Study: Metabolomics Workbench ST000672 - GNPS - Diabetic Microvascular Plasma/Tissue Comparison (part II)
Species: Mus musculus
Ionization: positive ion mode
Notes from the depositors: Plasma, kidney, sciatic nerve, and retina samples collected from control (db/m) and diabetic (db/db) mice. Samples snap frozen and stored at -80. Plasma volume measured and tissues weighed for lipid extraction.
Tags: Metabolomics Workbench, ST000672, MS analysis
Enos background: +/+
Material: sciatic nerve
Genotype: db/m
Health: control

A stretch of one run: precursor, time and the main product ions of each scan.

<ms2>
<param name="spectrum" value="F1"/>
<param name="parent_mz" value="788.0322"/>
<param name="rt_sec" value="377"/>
<moz>184.0739 352.2797 603.5333 623.5019</moz>
<height>4 2 100 2</height>
</ms2>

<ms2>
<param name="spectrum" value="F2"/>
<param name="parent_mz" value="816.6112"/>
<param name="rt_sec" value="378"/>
<moz>184.0731 352.2842 631.5627 675.5321 758.5654</moz>
<height>5 1 100 2 31</height>
</ms2>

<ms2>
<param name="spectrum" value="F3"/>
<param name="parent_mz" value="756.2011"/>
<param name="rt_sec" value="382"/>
<moz>184.0723 262.2522 546.5086 546.5338 558.5223 575.5048 576.5272 594.5555 731.6252 732.5405 734.5468 738.5886 753.5779 754.5347</moz>
<height>52 14 3 3 30 5 31 4 3 5 3 100 10 11</height>
</ms2>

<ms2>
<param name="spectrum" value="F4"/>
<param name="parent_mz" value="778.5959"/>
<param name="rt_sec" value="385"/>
<moz>184.0726 262.2540 389.2957 580.5424 593.5422 598.5553 603.5292 605.5499 606.5418 637.5170 720.5511 732.5558 758.5666 760.6036</moz>
<height>43 6 2 3 9 11 5 18 2 100 52 5 8 27</height>
</ms2>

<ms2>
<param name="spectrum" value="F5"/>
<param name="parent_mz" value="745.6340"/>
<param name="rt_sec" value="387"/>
<moz>184.0725 264.2686 265.2719 535.5281 546.5192 547.5253 549.5414 564.5340 565.5374 583.5480 602.5198 603.5243 604.5300 727.5877</moz>
<height>4 15 12 6 7 33 4 7 37 5 7 7 49 100</height>
</ms2>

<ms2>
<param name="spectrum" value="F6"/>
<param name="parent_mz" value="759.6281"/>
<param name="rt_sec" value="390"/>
<moz>86.0986 125.0003 184.0735 185.0764 605.5504 757.1477</moz>
<height>2 6 100 32 2 8</height>
</ms2>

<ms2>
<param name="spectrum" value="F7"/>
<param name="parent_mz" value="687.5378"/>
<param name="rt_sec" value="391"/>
<moz>297.2527 298.2406 309.2444 310.2391 324.2533 376.2747 378.2828 379.2822 390.2773 420.2556 499.4460 546.5064 611.5065 629.4858</moz>
<height>100 72 70 85 38 93 36 61 53 55 48 37 53 54</height>
</ms2>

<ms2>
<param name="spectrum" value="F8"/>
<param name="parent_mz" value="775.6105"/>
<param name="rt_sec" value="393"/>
<moz>184.0735 338.3038 339.2897 340.2921 385.2729 386.2757 390.2750 391.2798 436.2804 437.2804 509.2823 590.5593 634.5238 757.5394</moz>
<height>7 14 100 79 82 97 52 40 7 8 7 11 53 13</height>
</ms2>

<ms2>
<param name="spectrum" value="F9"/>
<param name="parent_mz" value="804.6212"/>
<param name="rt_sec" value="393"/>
<moz>184.0719 265.2496 352.2774 540.3324 605.5431 619.5608 624.5688 663.5303 689.6384 746.5654 786.6074</moz>
<height>17 1 1 1 24 100 1 6 3 89 1</height>
</ms2>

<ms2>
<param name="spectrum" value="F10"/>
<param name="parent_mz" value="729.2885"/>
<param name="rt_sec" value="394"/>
<moz>184.0740 252.2666 264.2691 265.2704 282.2797 519.5273 530.5220 531.5312 533.5465 548.5353 549.5406 567.5504 710.5845 711.5911</moz>
<height>2 1 21 12 2 2 3 9 2 12 35 7 12 100</height>
</ms2>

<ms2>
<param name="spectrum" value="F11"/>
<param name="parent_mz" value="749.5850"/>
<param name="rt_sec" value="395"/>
<moz>266.2838 267.2865 279.2669 280.2692 364.2606 365.2633 385.2725 386.2763 508.2779 509.2822 607.5052 608.5086 731.5170 747.1407</moz>
<height>4 3 4 3 49 36 80 100 5 8 3 44 8 4</height>
</ms2>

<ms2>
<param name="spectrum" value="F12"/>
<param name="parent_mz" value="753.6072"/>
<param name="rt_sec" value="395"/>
<moz>262.2549 364.2754 365.2648 392.2798 570.5187 573.5399 591.5537 610.5189 612.5303 694.5089 736.5781</moz>
<height>3 3 2 2 60 7 3 2 13 100 2</height>
</ms2>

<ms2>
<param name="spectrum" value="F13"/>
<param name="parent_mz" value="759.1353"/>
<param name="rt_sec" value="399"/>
<moz>86.0970 124.9999 184.0724 185.0751 186.0757 605.5561 724.4870 734.5601 734.5851 735.5463 735.5746 756.5517 757.5510</moz>
<height>1 3 100 15 2 2 3 6 2 1 5 10 6</height>
</ms2>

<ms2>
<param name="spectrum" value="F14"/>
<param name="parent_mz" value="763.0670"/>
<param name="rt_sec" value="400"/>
<moz>86.0972 124.9994 184.0728 185.0755 186.0770 760.1543</moz>
<height>2 4 100 31 15 3</height>
</ms2>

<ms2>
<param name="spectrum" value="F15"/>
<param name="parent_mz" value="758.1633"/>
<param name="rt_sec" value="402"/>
<moz>125.0003 184.0720 185.0758 339.2878 726.5258 740.6288 755.6467 756.1971</moz>
<height>3 100 7 2 2 2 2 2</height>
</ms2>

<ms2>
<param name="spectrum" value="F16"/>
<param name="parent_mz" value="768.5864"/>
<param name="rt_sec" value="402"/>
<moz>184.0719 627.5303 760.5812 768.5787</moz>
<height>18 28 100 53</height>
</ms2>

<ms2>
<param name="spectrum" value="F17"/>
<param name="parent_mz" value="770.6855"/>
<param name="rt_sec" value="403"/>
<moz>184.0714 250.2516 262.2510 560.5385 572.5358 574.5527 590.5475 608.5577 629.5386 752.5995 760.5813 761.5850 762.5829 763.5931</moz>
<height>13 3 20 7 36 4 43 4 7 100 8 20 20 9</height>
</ms2>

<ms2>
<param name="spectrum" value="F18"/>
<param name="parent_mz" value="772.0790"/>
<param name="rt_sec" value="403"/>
<moz>184.0723 313.2722 337.2730 573.5351 575.4984 591.5531 592.5558 723.4900 753.5978 754.6032 760.5819 761.5822 762.5871 772.0744</moz>
<height>79 21 22 25 46 29 16 22 73 54 97 100 18 26</height>
</ms2>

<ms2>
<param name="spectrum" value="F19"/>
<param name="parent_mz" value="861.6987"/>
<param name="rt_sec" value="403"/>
<moz>184.0717 760.5796 761.5887 762.5833 861.6884</moz>
<height>12 100 7 3 5</height>
</ms2>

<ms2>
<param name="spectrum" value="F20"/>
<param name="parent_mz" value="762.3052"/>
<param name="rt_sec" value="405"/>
<moz>86.0978 124.9997 184.0729 185.0757 186.0773 760.1541</moz>
<height>2 5 100 41 17 8</height>
</ms2>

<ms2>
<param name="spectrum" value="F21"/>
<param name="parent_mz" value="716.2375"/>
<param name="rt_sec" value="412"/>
<moz>184.0752 325.2715 326.2828 327.2771 339.2897 340.2917 341.2967 377.2639 378.2511 390.2719 391.2858 575.4883 575.5168 601.5074</moz>
<height>25 36 26 25 63 88 44 45 18 22 18 34 100 28</height>
</ms2>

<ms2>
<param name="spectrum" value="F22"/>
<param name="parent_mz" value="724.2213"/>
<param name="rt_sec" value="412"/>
<moz>145.1007 203.1797 264.2663 335.2530 337.2640 337.2793 339.2816 361.2735 364.2646 390.2653 577.5153 583.4927 583.5089 722.2228</moz>
<height>4 12 8 3 3 4 4 71 35 7 100 6 20 6</height>
</ms2>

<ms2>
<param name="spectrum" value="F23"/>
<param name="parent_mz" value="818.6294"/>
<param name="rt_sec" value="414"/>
<moz>184.0721 352.2843 633.5787 677.5481 760.5823</moz>
<height>4 1 100 34 24</height>
</ms2>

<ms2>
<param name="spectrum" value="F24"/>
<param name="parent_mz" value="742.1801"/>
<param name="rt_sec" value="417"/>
<moz>184.0724 264.2675 278.2860 544.5442 546.5663 550.5577 562.5513 568.5944 580.5617 601.5107 601.5309 627.5314 724.6069 725.5142</moz>
<height>3 20 3 5 4 4 33 2 4 7 3 18 100 2</height>
</ms2>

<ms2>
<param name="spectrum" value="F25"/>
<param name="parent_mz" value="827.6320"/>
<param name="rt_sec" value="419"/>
<moz>184.0745 264.2701 603.5321 627.5273 647.6072 665.6196 726.5464 767.4818 768.5565 769.5583 792.6447 809.6710 810.6508 827.6209</moz>
<height>9 4 100 5 12 4 11 7 4 7 7 29 5 40</height>
</ms2>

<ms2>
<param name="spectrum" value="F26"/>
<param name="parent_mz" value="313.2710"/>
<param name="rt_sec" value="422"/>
<moz>57.0729 71.0893 83.0831 85.1085 91.0559 95.0870 109.1003 123.1161 149.0229 205.0865 239.2376 257.2487 296.1832 313.2731</moz>
<height>3 2 2 1 14 2 2 1 16 7 2 5 1 100</height>
</ms2>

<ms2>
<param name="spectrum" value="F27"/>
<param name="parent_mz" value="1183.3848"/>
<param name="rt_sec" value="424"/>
<moz>289.1500 937.1010 993.6442 1050.1895 1087.6665 1120.3522 1120.6886 1123.7223 1124.2266 1173.2576 1173.7577 1177.6992 1178.0359 1183.3737</moz>
<height>12 16 10 12 12 35 45 13 10 18 11 12 15 100</height>
</ms2>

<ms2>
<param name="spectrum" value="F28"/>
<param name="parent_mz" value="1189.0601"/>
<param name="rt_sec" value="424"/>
<moz>937.1049 993.6492 1050.1769 1087.3306 1087.6724 1120.3558 1120.6847 1139.6891 1173.2549 1177.7083 1178.0389 1183.3785 1183.7163 1189.0442</moz>
<height>5 6 7 5 9 21 33 7 7 7 8 67 100 8</height>
</ms2>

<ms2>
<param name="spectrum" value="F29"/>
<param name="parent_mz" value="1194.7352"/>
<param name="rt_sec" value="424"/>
<moz>289.1506 937.1030 1050.1813 1087.6666 1120.3568 1120.6884 1139.7008 1173.2571 1173.7628 1178.0336 1183.3787 1183.7133 1189.0547 1189.3883</moz>
<height>8 8 10 9 24 48 8 9 8 10 60 100 9 12</height>
</ms2>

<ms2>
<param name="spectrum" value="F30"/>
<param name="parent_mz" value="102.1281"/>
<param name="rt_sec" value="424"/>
<moz>53.0069 58.0686 60.0477 60.0846 74.0985 102.1292</moz>
<height>1 2 61 26 1 100</height>
</ms2>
